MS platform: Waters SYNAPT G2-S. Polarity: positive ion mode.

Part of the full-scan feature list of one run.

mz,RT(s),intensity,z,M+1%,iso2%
469.325,720,5.8e2,-,-,-
214.252,720,2.8e2,-,-,-
162.128,720,2.8e2,-,-,-
369.298,720,2.5e2,-,-,-
258.138,720,2.3e2,-,-,-
172.112,720,2.3e2,-,-,-
130.065,724,6.7e2,-,-,-
289.151,724,4.9e2,-,-,-
179.118,724,4.6e2,-,-,-
150.977,724,4.3e2,-,-,-
150.092,724,4.3e2,-,-,-
178.159,724,3.6e2,-,-,-
261.147,724,3.5e2,-,-,-
190.108,724,3.2e2,-,-,-
271.115,724,3.2e2,-,-,-
395.888,724,2.8e2,-,-,-
245.114,724,2.4e2,-,-,-
109.076,729,8.5e2,-,-,-
144.081,729,7.4e2,-,-,-
136.049,729,3.4e2,-,-,-
331.208,732,9.1e2,-,-,-
640.818,732,5.1e2,-,-,-
373.219,732,5.0e2,-,-,-
642.822,732,3.0e2,-,-,-
844.781,732,3.0e2,-,-,-
705.505,732,3.0e2,-,-,-
174.103,732,2.8e2,-,-,-
108.949,732,2.6e2,-,-,-
137.107,737,1.0e3,-,-,-
111.092,737,9.9e2,-,-,-
274.169,737,5.8e2,-,-,-
257.099,737,4.3e2,-,-,-
788.585,737,4.0e2,-,-,-
156.080,737,3.4e2,-,-,-
240.003,737,3.0e2,-,-,-
549.189,737,2.5e2,-,-,-
389.248,737,2.3e2,-,-,-
245.136,740,5.2e2,-,-,-
598.838,740,4.5e2,-,-,-
191.128,740,4.2e2,-,-,-
745.591,740,4.0e2,-,-,-
239.087,740,3.9e2,-,-,-
135.092,740,3.4e2,-,-,-
166.134,740,3.1e2,-,-,-
845.694,740,3.1e2,-,-,-
621.271,740,2.4e2,-,-,-
375.213,744,1.5e3,-,-,-
274.876,744,5.4e2,-,-,-
429.316,744,3.8e2,-,-,-
398.237,744,3.7e2,-,-,-
181.110,744,2.8e2,-,-,-
691.489,744,1.9e2,-,-,-
417.116,744,1.7e2,-,-,-
761.566,748,8.0e2,-,-,-
255.119,748,5.5e2,-,-,-
220.111,748,5.3e2,-,-,-
787.581,748,5.1e2,-,-,-
382.315,748,3.7e2,-,-,-
445.166,748,3.5e2,-,-,-
175.123,748,3.3e2,-,-,-
221.115,748,3.0e2,-,-,-
380.897,748,2.9e2,-,-,-
153.066,748,2.9e2,-,-,-
126.086,748,2.8e2,-,-,-
279.194,748,2.5e2,-,-,-
810.737,748,2.1e2,-,-,-
123.092,752,1.6e3,-,-,-
361.145,752,1.5e3,-,-,-
152.118,752,7.1e2,-,-,-
148.112,752,5.4e2,-,-,-
286.950,752,4.6e2,-,-,-
329.194,752,4.4e2,-,-,-
303.104,752,4.3e2,-,-,-
719.528,752,3.7e2,-,-,-
819.788,752,3.4e2,-,-,-
202.133,752,2.8e2,-,-,-
332.210,752,2.6e2,-,-,-
152.107,752,2.5e2,-,-,-
173.106,752,2.5e2,-,-,-
188.117,752,2.5e2,-,-,-
192.137,752,2.2e2,-,-,-
261.130,757,1.2e3,-,-,-
158.096,757,1.2e3,-,-,-
377.119,757,6.2e2,-,-,-
236.168,757,5.9e2,-,-,-
227.126,757,4.5e2,-,-,-
164.107,757,3.8e2,-,-,-
147.092,757,3.3e2,-,-,-
190.133,757,3.3e2,-,-,-
771.604,757,2.6e2,-,-,-
705.128,760,2.1e3,1,59,69
354.284,760,9.6e2,-,-,-
337.104,760,8.5e2,-,-,-
175.132,760,5.6e2,-,-,-
421.231,760,5.5e2,-,-,-
218.919,760,3.6e2,-,-,-
187.144,760,3.0e2,-,-,-
802.799,760,2.9e2,-,-,-
179.128,760,2.2e2,-,-,-
577.242,760,2.1e2,-,-,-
181.115,760,1.8e2,-,-,-
230.247,765,1.2e3,-,-,-
347.130,765,3.6e2,-,-,-
312.257,765,3.5e2,-,-,-
180.113,765,3.3e2,-,-,-
377.210,765,2.9e2,-,-,-
256.266,765,2.2e2,-,-,-
610.176,768,9.7e2,-,-,-
135.003,768,7.8e2,-,-,-
333.094,768,6.6e2,-,-,-
178.132,768,4.1e2,-,-,-
152.082,768,3.8e2,-,-,-
414.212,768,2.0e2,-,-,-
201.110,772,5.0e2,-,-,-
194.129,772,4.7e2,-,-,-
271.114,772,3.9e2,-,-,-
192.174,772,3.4e2,-,-,-
243.083,772,3.0e2,-,-,-
175.953,772,2.6e2,-,-,-
166.133,772,2.5e2,-,-,-
150.103,776,7.6e2,-,-,-
112.896,780,7.0e2,-,-,-
151.123,780,4.5e2,-,-,-
114.091,780,3.8e2,-,-,-
124.076,780,3.5e2,-,-,-
134.096,780,3.3e2,-,-,-
216.837,780,3.0e2,-,-,-
122.072,780,2.6e2,-,-,-
243.120,785,1.1e3,-,-,-
301.161,785,1.1e3,-,-,-
136.112,785,9.5e2,-,-,-
467.202,785,8.4e2,-,-,-
414.268,785,6.3e2,-,-,-
399.178,785,3.7e2,-,-,-
241.106,785,3.0e2,-,-,-
213.110,788,2.0e3,-,-,-
259.915,788,1.0e3,-,-,-
123.941,788,9.6e2,-,-,-
107.967,788,6.7e2,-,-,-
236.166,788,5.4e2,-,-,-
175.097,788,3.7e2,-,-,-
146.980,793,2.0e3,-,-,-
436.857,793,1.9e3,-,-,-
165.113,793,1.7e3,-,-,-
248.870,793,1.6e3,-,-,-
216.922,793,1.6e3,-,-,-
420.883,793,1.5e3,-,-,-
656.792,793,1.3e3,-,-,-
452.830,793,1.3e3,-,-,-
546.821,793,1.3e3,-,-,-
148.087,793,1.3e3,-,-,-
682.796,793,1.2e3,-,-,-
110.071,793,1.2e3,-,-,-
838.828,793,1.1e3,-,-,-
234.893,793,9.3e2,-,-,-
139.915,793,9.0e2,-,-,-
178.122,793,8.3e2,-,-,-
250.867,793,8.2e2,-,-,-
112.896,793,8.2e2,-,-,-
479.846,793,7.8e2,-,-,-
438.853,793,7.7e2,-,-,-
355.280,793,7.5e2,-,-,-
243.941,793,6.3e2,-,-,-
354.893,793,5.6e2,-,-,-
136.087,793,5.6e2,-,-,-
726.781,793,5.5e2,-,-,-
672.765,793,5.4e2,-,-,-
177.113,793,5.3e2,-,-,-
264.844,793,5.0e2,-,-,-
441.294,793,4.9e2,-,-,-
189.052,793,4.8e2,-,-,-
700.773,793,4.7e2,-,-,-
277.103,793,4.2e2,-,-,-
430.242,793,3.9e2,-,-,-
817.664,793,3.9e2,-,-,-
193.132,793,3.9e2,-,-,-
356.190,793,3.1e2,-,-,-
336.837,793,3.0e2,-,-,-
310.912,796,2.0e3,-,-,-
274.873,796,1.7e3,-,-,-
708.804,796,1.6e3,-,-,-
326.886,796,1.5e3,-,-,-
352.896,796,1.5e3,-,-,-
260.897,796,1.4e3,-,-,-
724.779,796,1.4e3,-,-,-
792.763,796,1.4e3,-,-,-
478.834,796,1.3e3,-,-,-
463.874,796,1.3e3,-,-,-
384.844,796,1.1e3,-,-,-
692.832,796,1.1e3,-,-,-
488.870,796,9.3e2,-,-,-
572.832,796,9.0e2,-,-,-
166.097,796,8.8e2,-,-,-
290.074,796,8.7e2,-,-,-
588.804,796,8.3e2,-,-,-
599.848,796,8.0e2,-,-,-
520.816,796,7.3e2,-,-,-
342.860,796,6.9e2,-,-,-
124.923,796,6.7e2,-,-,-
740.750,796,6.5e2,-,-,-
751.795,796,6.0e2,-,-,-
464.859,796,5.6e2,-,-,-
386.841,796,5.5e2,-,-,-
134.071,796,4.7e2,-,-,-
611.176,796,4.6e2,-,-,-
767.768,796,4.5e2,-,-,-
107.060,796,4.5e2,-,-,-
337.232,796,4.4e2,-,-,-
190.108,796,4.2e2,-,-,-
831.685,796,3.8e2,-,-,-
247.166,800,1.8e3,-,-,-
108.961,808,2.1e3,-,-,-
156.890,808,1.7e3,-,-,-
133.063,808,1.4e3,-,-,-
197.916,808,1.2e3,-,-,-
225.911,808,9.1e2,-,-,-
109.960,808,5.0e2,-,-,-
127.956,808,4.9e2,-,-,-
258.862,808,4.1e2,-,-,-
174.090,808,3.6e2,-,-,-
241.883,813,1.6e3,-,-,-
113.940,813,8.0e2,-,-,-
115.979,813,7.4e2,-,-,-
139.963,813,4.4e2,-,-,-
290.856,813,4.1e2,-,-,-
100.932,816,5.1e2,-,-,-
130.008,816,2.6e2,-,-,-
247.892,821,1.6e3,-,-,-
279.864,821,1.2e3,-,-,-
135.992,821,1.1e3,-,-,-
258.887,821,7.9e2,1,26,-
217.859,821,7.3e2,-,-,-
325.869,821,4.4e2,-,-,-
297.875,821,3.2e2,-,-,-
180.918,821,3.0e2,-,-,-
234.883,821,2.7e2,-,-,-
111.968,825,1.4e3,-,-,-
124.956,825,1.3e3,-,-,-
145.930,825,1.1e3,-,-,-
234.862,825,1.1e3,-,-,-
303.883,825,1.0e3,-,-,-
396.791,825,5.8e2,-,-,-
219.898,825,5.8e2,-,-,-
172.861,825,5.7e2,-,-,-
183.957,825,5.3e2,-,-,-
136.462,825,5.2e2,-,-,-
196.409,825,5.2e2,-,-,-
102.013,825,5.1e2,-,-,-
115.940,825,4.8e2,-,-,-
347.817,825,4.0e2,-,-,-
242.891,825,3.8e2,-,-,-
295.837,825,3.7e2,-,-,-
185.892,825,3.7e2,-,-,-
216.932,825,3.6e2,-,-,-
168.924,825,2.9e2,-,-,-
201.865,825,2.3e2,-,-,-
157.961,825,2.2e2,-,-,-
307.860,828,1.6e3,-,-,-
275.887,828,1.3e3,1,20,15
193.917,828,1.3e3,-,-,-
201.887,828,1.3e3,-,-,-
392.814,828,9.5e2,-,-,-
149.907,828,8.8e2,-,-,-
191.932,828,8.7e2,-,-,-
276.883,828,8.2e2,1,24,-
218.867,828,7.6e2,-,-,-
246.863,828,6.6e2,-,-,-
150.914,828,6.4e2,-,-,-
160.964,828,5.1e2,-,-,-
155.960,828,4.6e2,-,-,-
260.862,828,4.0e2,-,-,-
187.406,828,3.2e2,-,-,-
122.969,828,3.0e2,-,-,-
116.927,828,2.7e2,-,-,-
323.831,828,2.4e2,-,-,-
408.850,828,2.0e2,-,-,-
214.385,828,1.5e2,-,-,-
131.950,833,2.0e3,-,-,-
411.755,833,9.3e2,1,30,-
367.825,833,5.6e2,-,-,-
453.785,833,4.7e2,-,-,-
240.391,833,3.4e2,-,-,-
110.961,833,3.3e2,-,-,-
140.971,833,3.0e2,-,-,-
174.937,833,2.7e2,-,-,-
178.908,833,2.2e2,-,-,-
339.829,833,2.2e2,-,-,-
138.963,836,4.9e2,-,-,-
165.921,836,4.1e2,-,-,-
445.805,836,3.9e2,-,-,-
385.838,836,3.4e2,-,-,-
293.854,836,2.8e2,-,-,-
157.897,836,2.6e2,-,-,-
170.982,836,2.0e2,-,-,-
329.845,836,1.8e2,-,-,-
322.891,841,5.3e2,-,-,-
210.935,841,4.5e2,-,-,-
234.942,841,4.2e2,-,-,-
149.927,841,3.9e2,-,-,-
248.906,841,2.4e2,-,-,-
210.409,841,2.3e2,-,-,-
113.954,841,2.3e2,-,-,-
222.959,844,8.3e2,-,-,-
270.911,844,5.5e2,-,-,-
194.939,844,4.1e2,-,-,-
211.925,844,2.8e2,-,-,-
489.731,844,2.1e2,-,-,-
197.900,849,4.2e2,-,-,-
131.962,849,4.0e2,-,-,-
231.891,849,2.4e2,-,-,-
261.920,849,2.3e2,-,-,-
172.409,849,1.8e2,-,-,-
337.858,849,1.6e2,-,-,-
234.920,849,1.5e2,-,-,-
270.906,852,7.5e2,-,-,-
322.888,852,3.8e2,-,-,-
269.874,852,2.6e2,-,-,-
193.950,852,2.3e2,-,-,-
220.935,852,2.2e2,-,-,-
265.122,852,2.0e2,-,-,-
228.882,852,2.0e2,-,-,-
129.956,852,1.7e2,-,-,-
309.081,856,5.0e2,-,-,-
247.880,856,2.7e2,-,-,-
177.948,856,1.6e2,-,-,-
153.920,860,4.0e2,-,-,-
390.818,864,1.3e2,-,-,-
409.808,868,1.5e2,-,-,-
308.868,872,2.1e2,-,-,-
125.071,872,1.6e2,-,-,-
251.906,876,4.0e2,-,-,-
385.842,880,3.4e2,-,-,-
